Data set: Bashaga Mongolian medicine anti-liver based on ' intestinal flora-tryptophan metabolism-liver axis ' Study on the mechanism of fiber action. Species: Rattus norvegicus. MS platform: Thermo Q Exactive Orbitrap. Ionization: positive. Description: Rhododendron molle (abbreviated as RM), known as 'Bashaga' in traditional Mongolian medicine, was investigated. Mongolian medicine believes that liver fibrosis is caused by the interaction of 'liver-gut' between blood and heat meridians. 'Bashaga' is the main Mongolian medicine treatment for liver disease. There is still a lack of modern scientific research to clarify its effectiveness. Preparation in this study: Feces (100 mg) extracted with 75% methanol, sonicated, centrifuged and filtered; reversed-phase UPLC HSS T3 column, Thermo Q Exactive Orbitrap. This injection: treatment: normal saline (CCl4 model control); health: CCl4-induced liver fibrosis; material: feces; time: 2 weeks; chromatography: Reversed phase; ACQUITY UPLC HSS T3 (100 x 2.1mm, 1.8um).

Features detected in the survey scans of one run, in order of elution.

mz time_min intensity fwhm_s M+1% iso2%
445.3307 10.53 2.0e5 21 - -
691.4774 10.53 1.8e5 13 - -
543.3979 10.57 2.0e6 6 59 -
455.3152 10.57 9.0e5 6 - -
130.1542 10.57 7.9e5 32 - -
573.4515 10.57 6.9e5 21 - -
735.5032 10.57 5.2e5 13 - -
140.9856 10.57 4.5e5 47 - -
111.9848 10.57 4.1e5 32 - -
663.4806 10.57 4.0e5 17 - -
629.4746 10.57 3.6e5 32 - -
896.6298 10.57 3.6e5 19 - -
664.4876 10.57 3.1e5 36 - -
167.9864 10.57 3.0e5 49 - -
940.6548 10.57 2.9e5 13 - -
215.9836 10.57 2.9e5 13 - -
589.4464 10.57 2.7e5 36 - -
389.2486 10.57 2.7e5 41 - -
130.9666 10.57 2.6e5 15 - -
293.2112 10.57 2.3e5 23 - -
138.9955 10.60 1.6e6 43 - -
263.2371 10.60 1.4e6 15 - -
281.2477 10.60 9.5e5 9 - -
376.1936 10.60 9.4e5 11 - -
371.2407 10.60 6.7e5 15 - -
383.3310 10.60 6.2e5 21 - -
335.1668 10.60 5.6e5 11 - -
545.3833 10.60 5.4e5 36 - -
235.1330 10.60 5.0e5 26 - -
331.2635 10.60 4.7e5 11 - -
852.6035 10.60 4.6e5 15 - -
445.2777 10.60 4.3e5 11 - -
224.0117 10.60 4.0e5 17 - -
473.3452 10.60 4.0e5 111 - -
172.9565 10.60 4.0e5 19 - -
181.9884 10.60 3.8e5 19 - -
427.3015 10.60 3.7e5 23 - -
602.4266 10.60 3.4e5 17 - -
573.4131 10.60 3.2e5 9 - -
180.9899 10.60 3.0e5 45 - -
158.1542 10.60 2.1e5 28 - -
479.3130 10.64 1.6e6 11 36 -
613.4440 10.64 1.4e6 15 62 -
523.8620 10.64 1.3e6 11 - -
633.4701 10.64 1.2e6 15 43 -
293.2476 10.64 1.1e6 11 - -
469.3441 10.64 1.1e6 9 - -
661.4652 10.64 8.2e5 28 45 -
280.2354 10.64 8.0e5 9 - -
631.4547 10.64 7.6e5 30 37 -
141.9588 10.64 7.6e5 55 - -
153.0111 10.64 5.7e5 51 - -
182.0180 10.64 5.5e5 64 - -
182.0225 10.64 4.5e5 75 - -
453.3345 10.64 4.4e5 19 - -
641.4381 10.64 4.3e5 15 - -
360.2276 10.64 4.2e5 38 - -
665.4960 10.64 4.0e5 17 - -
513.3380 10.64 3.4e5 19 - -
471.3453 10.64 3.0e5 23 - -
498.3276 10.64 2.7e5 38 - -
646.4740 10.64 2.6e5 17 - -
543.3663 10.64 2.0e5 17 - -
543.4623 10.68 2.2e6 6 - -
378.1938 10.68 2.0e6 9 - -
223.9886 10.68 1.6e6 75 - -
504.3066 10.68 1.2e6 17 58 -
383.3133 10.68 1.2e6 6 - -
535.3035 10.68 9.2e5 9 - -
643.4545 10.68 8.1e5 15 61 -
479.3494 10.68 7.6e5 17 - -
659.4500 10.68 7.0e5 28 36 -
631.4910 10.68 6.4e5 11 43 -
629.4388 10.68 5.9e5 17 65 -
611.4282 10.68 5.6e5 21 47 -
808.5781 10.68 4.9e5 28 - -
406.3293 10.68 4.1e5 21 - -
221.0121 10.68 2.8e5 49 - -
345.7058 10.68 2.7e5 34 - -
180.0221 10.68 2.3e5 15 - -
109.0229 10.71 1.7e6 32 - -
936.6831 10.71 1.3e6 6 39 -
364.3058 10.71 1.3e6 6 - -
356.3162 10.71 1.1e6 15 - -
468.8451 10.71 9.6e5 6 - -
110.5207 10.71 6.2e5 8 - -
616.4630 10.71 5.8e5 23 - -
297.2423 10.71 4.2e5 34 - -
661.4065 10.71 3.6e5 30 - -
228.2325 10.71 3.6e5 77 - -
302.1860 10.71 2.8e5 45 - -
288.2170 10.71 2.7e5 30 - -
507.3683 10.71 2.7e5 19 - -
481.8238 10.71 2.2e5 15 - -
124.0395 10.71 1.9e5 17 - -
200.2277 10.75 2.2e6 53 - -
442.1680 10.75 2.0e6 19 - -
399.3623 10.75 1.7e6 34 39 -
897.6113 10.75 1.2e6 6 - -
369.2616 10.75 1.1e6 8 - -
130.1542 10.75 1.0e6 19 - -
179.9857 10.75 7.1e5 51 - -
764.5520 10.75 5.6e5 15 - -
128.9510 10.75 5.4e5 55 - -
178.9909 10.75 5.3e5 56 - -
720.5258 10.75 4.9e5 26 - -
188.9788 10.75 4.8e5 43 - -
644.4211 10.75 4.1e5 32 - -
445.3678 10.75 3.5e5 13 - -
331.2067 10.75 3.2e5 30 - -
483.3453 10.75 3.1e5 26 - -
183.9889 10.75 2.8e5 45 - -
427.3210 10.75 2.7e5 8 - -
461.2356 10.75 2.5e5 15 - -
853.5844 10.78 2.1e6 11 - -
444.1649 10.78 1.9e6 19 25 -
363.2895 10.78 1.6e6 15 - -
461.3628 10.78 1.1e6 6 - -
443.3524 10.78 8.4e5 11 - -
230.1401 10.78 4.9e5 96 - -
605.4235 10.78 3.4e5 39 - -
162.9071 10.78 3.3e5 53 - -
693.4758 10.78 3.3e5 13 - -
447.3474 10.78 2.9e5 11 - -
199.9756 10.78 2.8e5 11 - -
217.1050 10.78 2.1e5 19 - -
384.2384 10.78 2.1e5 28 - -
163.1483 10.82 1.3e6 8 - -
149.1327 10.82 1.1e6 8 - -
177.1639 10.82 1.1e6 8 - -
135.1170 10.82 9.1e5 8 - -
415.3574 10.82 8.2e5 6 - -
191.1796 10.82 7.4e5 6 - -
572.3644 10.82 2.8e5 60 - -
282.2792 10.85 1.4e6 13 - -
575.4672 10.85 1.4e6 28 41 -
629.4169 10.85 7.4e5 13 - -
663.3560 10.85 2.0e5 15 - -
421.3100 10.89 1.7e6 7 44 -
439.3211 10.89 1.3e6 9 - -
165.0912 10.89 6.2e5 13 - -
397.3467 10.89 3.3e5 11 - -
205.1225 10.89 3.2e5 13 - -
483.3085 10.89 3.1e5 9 - -
591.3351 10.89 2.8e5 28 - -
116.1438 10.89 2.8e5 87 - -
612.3227 10.89 2.4e5 79 - -
158.0966 10.89 2.2e5 36 - -
243.9419 10.89 2.1e5 19 - -
163.9907 10.92 1.0e6 62 - -
399.3260 10.92 8.9e5 23 - -
446.1622 10.92 6.1e5 7 - -
401.3418 10.92 5.7e5 15 - -
441.3320 10.92 4.3e5 9 - -
475.3401 10.92 2.9e5 36 - -
425.3777 10.92 2.6e5 15 - -
120.0152 10.92 2.0e5 11 - -
528.3176 10.92 1.9e5 13 - -
200.2163 10.92 1.6e5 19 - -
296.2951 10.96 1.0e6 6 - -
382.3318 10.96 6.7e5 11 - -
307.2635 10.96 5.5e5 11 - -
533.3272 10.96 4.6e5 19 84 -
130.5335 10.96 4.3e5 57 - -
747.4422 10.96 3.8e5 49 - -
113.5188 10.96 2.0e5 32 - -
200.2057 10.96 1.6e5 15 - -
457.3661 11.00 6.4e5 6 - -
110.5190 11.00 4.5e5 55 - -
473.3994 11.00 2.4e5 13 - -
281.2477 11.03 2.3e6 8 - -
253.2528 11.03 1.6e6 8 - -
263.2372 11.03 1.2e6 8 - -
330.3003 11.03 4.5e5 15 - -
203.0217 11.03 2.4e5 17 - -
226.9518 11.03 2.2e5 8 - -
589.4284 11.07 2.3e6 8 22 -
397.3832 11.07 1.5e6 28 27 -
370.3319 11.07 1.3e6 15 - -
309.2427 11.07 5.1e5 8 - -
341.2683 11.07 4.3e5 15 - -
481.3658 11.10 2.3e6 17 - -
545.4024 11.10 2.3e6 8 - -
175.1484 11.10 1.8e6 10 - -
441.3731 11.10 1.5e6 15 24 -
215.1796 11.10 1.4e6 6 - -
191.1795 11.10 1.3e6 10 - -
257.2265 11.10 1.2e6 6 - -
133.1014 11.10 1.1e6 13 - -
423.3622 11.10 9.8e5 21 - -
163.1483 11.10 8.8e5 10 - -
161.1327 11.10 8.5e5 10 - -
245.2260 11.10 8.1e5 10 - -
476.4102 11.10 6.9e5 8 - -
147.1170 11.10 6.2e5 8 - -
207.1747 11.10 5.5e5 10 - -
629.4394 11.10 4.5e5 13 - -
201.2332 11.10 4.4e5 107 - -
403.7482 11.10 3.1e5 10 - -
125.0713 11.10 2.4e5 17 - -
